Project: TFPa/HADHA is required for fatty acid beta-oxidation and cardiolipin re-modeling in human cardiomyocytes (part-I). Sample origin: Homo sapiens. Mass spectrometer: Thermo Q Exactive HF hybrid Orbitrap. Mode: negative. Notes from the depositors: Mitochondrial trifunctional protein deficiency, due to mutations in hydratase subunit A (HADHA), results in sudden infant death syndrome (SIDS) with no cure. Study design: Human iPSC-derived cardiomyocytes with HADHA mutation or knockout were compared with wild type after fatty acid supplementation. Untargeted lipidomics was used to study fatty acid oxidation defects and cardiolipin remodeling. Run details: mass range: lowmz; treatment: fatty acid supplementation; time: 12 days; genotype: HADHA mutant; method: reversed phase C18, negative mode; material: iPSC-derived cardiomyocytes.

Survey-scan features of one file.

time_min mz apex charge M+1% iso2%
6.04 171.138 1.3e5 - - -
6.05 610.562 5.9e5 - - -
6.05 596.546 3.4e5 1 15 -
6.05 212.926 2.2e5 - - -
6.05 578.417 1.4e5 - - -
6.05 772.587 1.4e5 - - -
6.06 873.643 6.3e5 - - -
6.06 820.585 6.0e5 1 54 -
6.06 341.128 1.3e5 - - -
6.06 771.565 1.2e5 - - -
6.06 304.249 1.2e5 - - -
6.07 239.059 9.2e5 - - -
6.07 165.040 5.8e5 - - -
6.07 313.078 3.3e5 - - -
6.07 223.028 2.8e5 - - -
6.07 114.935 1.9e5 - - -
6.07 178.061 1.3e5 - - -
6.08 858.623 5.7e5 1 47 -
6.08 874.647 2.3e5 - - -
6.08 822.583 1.8e5 - - -
6.08 922.655 1.6e5 1 68 -
6.08 721.550 1.4e5 - - -
6.09 212.093 2.7e5 - - -
6.09 802.578 1.4e5 - - -
6.10 212.132 8.4e5 - - -
6.11 115.029 1.3e5 - - -
6.11 409.405 4.0e5 1 28 -
6.11 786.529 1.7e5 - - -
6.11 842.630 1.5e5 - - -
6.12 856.645 2.6e5 1 55 -
6.12 114.935 2.2e5 - - -
6.12 159.066 1.8e5 - - -
6.12 800.543 1.5e5 1 53 -
6.13 568.531 9.8e5 1 38 9
6.13 582.547 9.7e5 1 35 9
6.13 139.006 2.5e5 - - -
6.13 155.070 1.5e5 - - -
6.13 858.567 1.2e5 - - -
6.14 212.015 6.9e5 - - -
6.14 714.544 2.0e5 1 38 -
6.14 282.252 1.6e5 - - -
6.14 311.169 1.4e5 - - -
6.14 842.591 1.3e5 - - -
6.15 724.520 1.2e6 1 57 15
6.15 564.536 8.6e5 1 38 -
6.15 136.891 4.0e5 - - -
6.15 834.565 2.2e5 - - -
6.15 135.894 1.6e5 - - -
6.15 294.179 1.5e5 - - -
6.15 882.660 1.2e5 - - -
6.15 677.493 1.1e5 - - -
6.16 214.080 5.3e5 - - -
6.16 826.559 4.3e5 1 43 -
6.16 844.481 2.7e5 1 53 -
6.16 852.486 1.8e5 - - -
6.16 256.083 1.3e5 - - -
6.16 880.645 1.2e5 - - -
6.16 113.060 1.2e5 - - -
6.16 156.139 1.2e5 - - -
6.17 625.506 1.0e6 1 41 -
6.17 611.490 4.6e5 1 43 -
6.17 186.139 3.0e5 - - -
6.17 188.140 1.6e5 - - -
6.17 255.073 1.5e5 - - -
6.17 814.642 1.5e5 - - -
6.17 186.390 1.4e5 - - -
6.17 465.326 1.3e5 - - -
6.17 817.617 1.1e5 - - -
6.18 212.021 6.6e5 - - -
6.19 782.571 1.5e5 - - -
6.19 186.144 1.4e5 - - -
6.20 812.544 3.4e5 1 42 11
6.20 135.035 1.7e5 - - -
6.20 208.353 1.3e5 - - -
6.20 820.548 1.3e5 - - -
6.20 128.034 1.2e5 - - -
6.21 871.627 1.7e5 - - -
6.23 144.056 2.8e5 - - -
6.23 211.227 2.0e5 - - -
6.23 212.928 1.8e5 - - -
6.24 637.505 1.0e6 1 42 -
6.24 844.607 4.5e5 1 55 -
6.24 870.622 3.5e5 - - -
6.24 839.564 1.2e5 - - -
6.24 212.128 4.4e5 - - -
6.24 898.655 3.7e5 1 64 9
6.24 650.573 2.2e5 1 51 -
6.24 889.703 2.2e5 1 53 -
6.24 884.639 2.0e5 1 54 -
6.24 212.053 1.3e5 - - -
6.24 790.598 1.3e5 - - -
6.26 842.630 2.1e5 - - -
6.26 866.674 1.9e5 1 62 -
6.26 857.677 1.8e5 - - -
6.26 626.529 1.4e5 - - -
6.27 636.558 2.7e5 1 45 -
6.27 869.648 1.4e5 - - -
6.27 653.550 1.4e5 1 54 -
6.27 137.034 1.2e5 - - -
6.27 212.018 7.8e5 - - -
